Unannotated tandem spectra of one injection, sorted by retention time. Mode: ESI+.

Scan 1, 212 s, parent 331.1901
m/z 105.0407   29 / 130.0389   4 / 144.0565   6 / 158.0372   5 / 199.1033   14 / 225.1419   4 / 241.1168   11 / 259.1292   6 / 270.2288   4 / 329.2110   100.

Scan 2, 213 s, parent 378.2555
m/z 87.0127   12 / 246.2072   6 / 274.2025   47 / 275.2058   9 / 292.2145   100 / 293.2177   20 / 362.2606   3 / 378.2556   84.

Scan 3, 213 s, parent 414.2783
m/z 83.0539   12 / 86.0288   46 / 87.0131   27 / 95.0193   9 / 104.0416   28 / 105.0409   13 / 111.0527   14 / 130.0386   9 / 130.0980   9 / 139.0506   9 / 139.0865   26 / 149.0721   9 / 157.0626   19 / 163.0886   13 / 175.0750   8 / 198.1294   100 / 199.1328   14 / 209.0981   34 / 214.1631   10 / 216.1416   39 / 237.0855   17 / 242.1590   55 / 244.1384   9 / 248.0791   12 / 249.0862   34 / 275.1858   14 / 277.2026   19 / 293.1986   68 / 294.0890   14 / 294.2007   17 / 303.1374   14 / 349.1447   33 / 394.1416   15 / 396.2681   21 / 412.1503   18 / 414.2764   39.

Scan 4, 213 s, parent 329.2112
m/z 95.0306   1 / 103.0247   2 / 105.0408   29 / 106.0434   3 / 130.0400   1 / 137.0440   2 / 144.0569   1 / 146.0351   1 / 156.0528   1 / 158.0374   1 / 160.0511   1 / 165.1157   1 / 169.0652   1 / 182.0770   1 / 193.1511   1 / 199.1031   12 / 200.1044   2 / 208.0959   1 / 213.1215   1 / 216.0653   1 / 225.1438   4 / 241.1172   10 / 242.1202   2 / 245.0909   2 / 259.1286   6 / 260.1325   1 / 266.1751   11 / 267.1767   3 / 269.1863   2 / 270.2281   3 / 327.1951   3 / 329.2119   100.

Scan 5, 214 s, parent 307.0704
m/z 105.0402   7 / 144.0199   100 / 145.0232   10 / 178.0650   4 / 192.1192   3 / 195.0759   4 / 236.1024   3 / 262.2042   3 / 290.1981   11 / 291.2022   3.

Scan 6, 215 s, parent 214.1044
m/z 168.0587   6 / 196.0926   100 / 197.0962   11 / 214.1042   16.

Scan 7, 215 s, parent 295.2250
m/z 95.0295   2 / 109.0473   2 / 137.0456   6 / 155.0574   1 / 165.1163   29 / 166.1197   4 / 179.1337   3 / 180.1407   2 / 204.1556   1 / 207.1308   16 / 208.1322   2 / 225.1420   16 / 226.1453   2 / 235.2001   5 / 277.2144   1 / 295.2254   100.

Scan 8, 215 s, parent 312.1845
m/z 79.0216   5 / 81.0391   4 / 87.0129   8 / 93.0392   4 / 97.0463   9 / 103.0252   8 / 105.0406   24 / 107.0214   4 / 110.0426   11 / 122.0310   4 / 131.0209   4 / 156.0556   5 / 157.0527   4 / 167.0603   4 / 167.1327   15 / 168.1348   5 / 169.0670   9 / 179.1321   4 / 182.0581   4 / 184.0634   5 / 196.0964   4 / 197.0874   5 / 199.1038   4 / 225.0855   6 / 226.1414   100 / 227.1460   17 / 229.1537   4 / 243.0946   4 / 245.1133   14 / 268.0860   7 / 269.0908   5 / 269.1891   4 / 271.2029   4 / 310.1514   4 / 310.2215   6 / 312.1857   34.

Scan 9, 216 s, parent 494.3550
m/z 95.0302   17 / 113.0428   42 / 279.1568   12 / 391.2879   100 / 392.2917   27 / 393.2936   4 / 450.3636   80 / 451.3668   25 / 452.3697   3.

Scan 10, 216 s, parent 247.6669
m/z 69.0354   4 / 79.0215   4 / 81.0378   4 / 93.0393   8 / 95.0302   32 / 95.0554   9 / 97.0096   10 / 97.0349   4 / 97.0717   5 / 105.0407   23 / 121.0124   38 / 121.0741   8 / 134.0708   13 / 135.0918   3 / 139.0251   83 / 139.0864   7 / 140.0281   5 / 149.0810   4 / 154.1099   8 / 191.1335   4 / 198.1043   100 / 199.1077   9 / 208.1625   5.

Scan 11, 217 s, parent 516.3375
m/z 154.1104   8 / 262.1280   5 / 319.2120   5 / 330.1592   3 / 413.2711   24 / 414.2729   5 / 429.2663   100 / 430.2696   24 / 431.2719   4 / 516.3365   15.

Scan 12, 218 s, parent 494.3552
m/z 95.0301   18 / 113.0431   40 / 265.1389   3 / 279.1568   8 / 391.2874   100 / 392.2914   27 / 393.2938   3 / 450.3634   74 / 451.3670   22 / 452.3707   4.

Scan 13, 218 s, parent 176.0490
m/z 89.0071   26 / 90.0125   5 / 105.0397   7 / 116.0218   100 / 117.0296   55 / 118.0347   7 / 132.0564   7 / 134.0322   7 / 144.0201   75 / 145.0243   5 / 161.0238   3 / 162.0332   5.

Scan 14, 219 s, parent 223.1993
m/z 83.0279   17 / 105.0410   3 / 110.0561   5 / 140.0236   4 / 150.1054   3 / 151.1056   5 / 153.1151   88 / 154.1190   6 / 167.0363   3 / 223.1995   100.

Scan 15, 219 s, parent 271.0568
m/z 89.0110   4 / 105.0412   6 / 128.0221   3 / 140.0241   6 / 142.0414   4 / 155.0366   4 / 167.0379   40 / 168.0421   6 / 169.0545   17 / 181.0542   6 / 185.0506   28 / 186.0555   3 / 195.0353   72 / 196.0388   6 / 197.0505   7 / 211.0300   3 / 213.0457   4 / 225.0486   51 / 226.0511   8 / 229.0428   3 / 243.0602   100 / 244.0633   10 / 253.0446   6 / 269.1900   10 / 271.0582   6.

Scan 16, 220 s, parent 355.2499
m/z 93.0400   6 / 105.0409   21 / 109.0760   5 / 130.0379   8 / 140.0425   9 / 140.1183   41 / 152.1215   6 / 161.1099   6 / 177.1074   11 / 183.1268   11 / 194.1366   7 / 198.0866   6 / 206.1339   5 / 209.0770   6 / 210.0606   17 / 224.0658   17 / 224.1469   6 / 230.0793   5 / 236.0991   5 / 238.0849   5 / 252.1016   5 / 255.0753   6 / 268.1689   10 / 276.2188   36 / 277.2034   6 / 277.2203   6 / 283.0808   7 / 293.1383   5 / 294.1480   7 / 294.2295   100 / 295.2333   22 / 303.1944   6 / 309.1828   11 / 339.1457   14 / 353.2150   8 / 353.2705   13.

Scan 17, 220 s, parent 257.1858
m/z 103.0243   7 / 104.0766   5 / 105.0411   100 / 106.0445   10 / 107.0564   3 / 110.0505   4 / 124.9725   8 / 153.1153   15 / 185.0876   4 / 187.1027   25 / 255.1728   5 / 257.1854   94.

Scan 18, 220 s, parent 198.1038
m/z 68.0147   8 / 91.0230   14 / 93.0130   29 / 94.0441   6 / 95.0297   100 / 97.0104   33 / 111.0253   11 / 121.0138   37 / 122.0392   6 / 130.0394   6 / 135.0902   6 / 136.0490   5 / 139.0261   10 / 140.0809   9 / 154.0459   7 / 154.1104   10 / 168.0588   7 / 196.0900   5 / 198.1018   6.

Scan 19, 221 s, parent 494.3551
m/z 95.0303   20 / 113.0428   29 / 251.1238   12 / 391.2877   100 / 392.2910   28 / 393.2933   4 / 407.2827   3 / 450.3637   75 / 451.3661   22 / 452.3704   4.

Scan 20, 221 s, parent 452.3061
m/z 83.0277   2 / 83.0535   4 / 95.0300   7 / 105.0420   5 / 110.0425   44 / 111.0490   5 / 112.0589   3 / 113.0424   7 / 120.0533   5 / 121.0735   2 / 123.0901   2 / 130.0410   2 / 144.0579   2 / 144.0782   2 / 155.0885   2 / 156.0531   42 / 157.0591   7 / 175.0750   2 / 184.0535   2 / 188.0506   2 / 251.1257   2 / 279.1485   3 / 321.2304   3 / 388.2826   2 / 391.2884   13 / 392.2931   3 / 406.2989   38 / 407.2985   9 / 408.3139   4 / 410.2025   5 / 434.2947   2 / 449.2306   2 / 450.2337   3 / 450.2726   5 / 450.3631   10 / 452.3064   100.

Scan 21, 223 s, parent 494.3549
m/z 95.0301   29 / 113.0432   35 / 234.1685   11 / 251.1239   12 / 281.1581   3 / 320.1747   4 / 321.2318   3 / 391.2878   100 / 392.2909   27 / 393.2968   3 / 407.2856   3 / 450.3637   68 / 451.3671   21 / 465.1810   3 / 475.3104   3 / 492.3420   4.

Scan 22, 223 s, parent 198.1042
m/z 68.0161   7 / 77.0050   4 / 86.0624   4 / 91.0228   7 / 93.0153   6 / 95.0297   100 / 96.0330   4 / 97.0094   13 / 111.0278   4 / 121.0134   21 / 123.0630   3 / 130.0390   9 / 131.0459   4 / 136.0897   5 / 139.0239   5 / 144.0559   4 / 147.0322   4 / 154.0487   4 / 154.1076   12 / 155.0483   3 / 156.0494   4 / 156.9363   3 / 157.0503   6.

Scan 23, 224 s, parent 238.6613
m/z 91.0225   4 / 97.0463   27 / 105.0405   6 / 107.0573   6 / 121.0742   4 / 135.0542   6 / 137.0441   5 / 167.1320   100 / 168.1352   16 / 195.1207   5 / 207.1272   5 / 224.1264   3 / 237.1385   4.

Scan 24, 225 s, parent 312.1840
m/z 87.0126   4 / 168.0588   14 / 226.1417   100 / 227.1449   14 / 312.1840   57.

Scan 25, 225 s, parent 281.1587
m/z 69.0355   4 / 81.0378   11 / 91.0234   5 / 95.0559   5 / 96.0498   5 / 105.0418   11 / 107.0562   8 / 109.0356   11 / 111.0161   7 / 135.0540   6 / 137.0341   100 / 143.0616   3 / 145.0767   3 / 151.0559   3 / 166.1375   13 / 179.0976   3 / 185.1130   4 / 192.1171   5 / 193.1128   7 / 203.1232   5 / 204.0814   6 / 205.1190   4 / 209.0940   4 / 209.1441   6 / 249.1325   3 / 261.1791   4 / 262.1688   4 / 263.1981   12 / 264.1961   3 / 279.0985   8 / 279.1929   19 / 281.1556   4.

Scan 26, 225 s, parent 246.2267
m/z 70.0309   6 / 79.0216   13 / 81.0376   20 / 83.0534   5 / 88.0442   12 / 91.0234   8 / 93.0386   5 / 95.0299   9 / 95.0562   7 / 97.0089   8 / 97.0716   4 / 102.0620   5 / 105.0410   12 / 106.0575   16 / 107.0568   12 / 109.0359   15 / 119.0584   6 / 121.0119   26 / 121.0742   7 / 125.0328   6 / 131.0599   4 / 133.0492   8 / 134.0554   4 / 137.0342   100 / 139.0249   35 / 147.0661   4 / 147.0928   13 / 151.0519   4 / 165.1049   3 / 180.1524   5 / 185.1136   7 / 189.1188   4 / 198.1036   32 / 202.1977   4 / 228.2155   25 / 246.2274   100.

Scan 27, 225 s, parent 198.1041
m/z 69.0110   5 / 81.0392   4 / 86.0275   6 / 93.0141   8 / 95.0303   100 / 95.0546   7 / 96.0340   8 / 97.0097   15 / 97.9392   5 / 105.0426   6 / 108.0545   5 / 109.0379   4 / 121.0131   22 / 129.0499   5 / 137.0670   4 / 139.0263   10 / 141.0440   5 / 142.0435   6 / 143.0608   4 / 145.0050   4 / 153.0005   7 / 154.1104   8 / 155.0667   5 / 196.0565   5.

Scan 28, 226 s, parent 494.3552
m/z 95.0301   29 / 113.0429   4 / 141.1025   5 / 391.2878   100 / 392.2914   29 / 393.2947   4 / 407.2833   3 / 450.3636   60 / 451.3667   18 / 452.3713   3.

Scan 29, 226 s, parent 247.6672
m/z 71.0519   4 / 81.0380   7 / 93.0141   3 / 93.0390   4 / 95.0300   26 / 95.0555   6 / 97.0093   11 / 107.0566   4 / 121.0128   41 / 121.0478   4 / 122.0150   3 / 133.0501   6 / 137.0343   21 / 139.0250   92 / 140.0285   7 / 141.1025   4 / 147.0670   5 / 154.1102   7 / 175.1017   3 / 189.1180   8 / 198.1042   100 / 199.1071   9 / 217.1506   4 / 229.1530   4.

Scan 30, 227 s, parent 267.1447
m/z 65.0035   14 / 77.0061   4 / 79.0229   4 / 93.0397   3 / 97.0459   5 / 103.0237   7 / 105.0411   100 / 106.0443   8 / 109.0413   6 / 120.0533   3 / 121.0043   18 / 122.0358   3 / 131.0598   3 / 132.0512   3 / 136.0346   12 / 137.0344   29 / 138.0342   4 / 139.0240   3 / 145.0784   5 / 149.0099   21 / 156.9910   4 / 161.0746   3 / 181.0554   10 / 182.0594   5 / 195.0724   4 / 197.1493   4 / 199.1069   10 / 201.1192   19 / 207.0776   3 / 207.1246   3 / 209.0983   4 / 222.1028   4 / 237.1238   3 / 259.1107   4 / 265.1207   12 / 265.1575   4.

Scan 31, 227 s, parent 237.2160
m/z 97.0458   29 / 167.1320   78 / 168.1347   7 / 237.2162   100.

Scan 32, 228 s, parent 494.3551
m/z 95.0298   34 / 113.0439   4 / 141.1020   5 / 234.1686   4 / 235.1293   3 / 391.2879   100 / 392.2914   23 / 407.2862   3 / 450.3636   53 / 451.3662   17.

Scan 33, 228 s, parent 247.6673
m/z 79.0229   6 / 81.0384   7 / 93.0399   5 / 95.0303   18 / 95.0536   5 / 97.0100   8 / 105.0418   11 / 106.0547   5 / 107.0555   9 / 109.0356   7 / 109.0714   7 / 119.0591   18 / 121.0124   34 / 121.0751   10 / 123.0551   8 / 133.0511   8 / 135.0512   6 / 137.0358   10 / 139.0253   100 / 147.0688   8 / 147.0903   7 / 148.0761   7 / 151.0894   5 / 154.1095   6 / 173.0867   6 / 175.0963   6 / 176.0661   5 / 180.1301   6 / 189.1135   5 / 192.0690   7 / 198.1037   87 / 199.1082   6 / 228.2154   8 / 229.1539   5 / 231.1317   6 / 245.1867   16.

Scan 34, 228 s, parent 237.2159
m/z 97.0463   30 / 105.0413   4 / 109.0251   3 / 121.0482   5 / 135.0549   3 / 166.0991   28 / 167.1051   5 / 167.1315   81 / 168.1344   9 / 237.2163   100.

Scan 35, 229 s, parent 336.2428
m/z 81.0374   3 / 95.0551   2 / 105.0406   12 / 110.0434   4 / 120.0547   3 / 130.0382   2 / 134.0685   3 / 144.0212   7 / 146.0377   2 / 151.0752   7 / 157.0782   2 / 164.0871   2 / 166.0983   3 / 176.0842   2 / 178.1026   5 / 182.0349   2 / 192.0819   2 / 204.1172   4 / 206.1345   3 / 207.1387   3 / 209.1084   4 / 214.0682   2 / 220.0947   3 / 233.1702   3 / 248.1493   2 / 249.1400   3 / 262.1013   2 / 274.2052   3 / 290.2117   2 / 291.2324   3 / 292.1953   2 / 318.2329   34 / 319.2357   10 / 334.1776   5 / 334.2432   3 / 336.2433   100.

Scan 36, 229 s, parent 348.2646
m/z 79.0222   9 / 81.0374   20 / 83.0537   16 / 91.0233   13 / 93.0391   22 / 95.0547   13 / 97.0714   16 / 105.0413   15 / 107.0567   24 / 109.0725   90 / 110.0759   9 / 111.0526   9 / 119.0580   17 / 121.0734   13 / 123.0897   8 / 125.0696   22 / 133.0751   22 / 135.0921   17 / 137.0692   14 / 147.0926   16 / 149.1085   37 / 151.0883   24 / 155.0830   100 / 156.0856   10 / 159.0931   15 / 161.1093   11 / 163.0890   10 / 165.1049   11 / 171.0800   8 / 173.0953   38 / 177.1057   13 / 195.1179   28 / 229.0575   11 / 247.0704   9 / 277.2022   41 / 333.1623   9.

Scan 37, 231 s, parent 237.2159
m/z 97.0461   27 / 165.1174   5 / 167.1319   69 / 168.1359   7 / 235.2044   4 / 237.2163   100.

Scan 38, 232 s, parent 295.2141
m/z 67.0198   7 / 85.0326   10 / 86.0659   7 / 93.0395   13 / 95.0173   8 / 95.0546   18 / 105.0419   25 / 106.0446   9 / 107.0558   14 / 119.0582   10 / 120.0557   12 / 123.0578   14 / 133.0766   9 / 135.0528   8 / 136.0503   7 / 147.0556   7 / 147.0919   11 / 151.0889   18 / 154.0263   7 / 157.0539   26 / 162.1035   7 / 165.1051   9 / 184.0656   11 / 209.1824   8 / 210.0830   13 / 211.0945   7 / 223.1063   9 / 223.1331   9 / 225.1076   16 / 226.1166   100 / 227.1122   30 / 248.1505   13 / 293.1578   15 / 293.1891   15 / 293.2126   11 / 293.2467   16.

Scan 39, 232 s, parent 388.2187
m/z 86.0665   5 / 91.0072   3 / 93.0419   6 / 95.0558   4 / 101.0324   7 / 105.0401   47 / 106.0437   6 / 107.0556   3 / 112.0117   4 / 119.0565   3 / 123.0146   4 / 123.0507   4 / 130.0386   8 / 140.1196   15 / 144.0204   9 / 146.0341   5 / 150.0780   4 / 178.0647   7 / 182.0956   4 / 186.1282   29 / 187.1311   4 / 188.0504   6 / 216.1061   5 / 239.0752   4 / 245.1361   3 / 259.0792   3 / 274.0730   25 / 275.1909   4 / 287.1560   5 / 289.1665   3 / 317.1668   4 / 372.2410   7 / 373.2764   11 / 386.1941   6 / 386.2409   6 / 388.2195   100.

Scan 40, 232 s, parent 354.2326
m/z 105.0411   2 / 168.0583   3 / 169.0665   3 / 182.0741   2 / 183.0829   1 / 238.1424   9 / 239.1441   2 / 266.1400   31 / 267.1425   5 / 284.1513   32 / 285.1551   6 / 294.2332   1 / 352.2079   2 / 354.2334   100.

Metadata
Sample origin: Chlorophyllum rachodes
Acquired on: impact HD
Sample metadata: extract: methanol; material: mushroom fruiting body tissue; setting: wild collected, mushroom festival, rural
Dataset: Mount Pisgah Mushrooms 2019 Samples
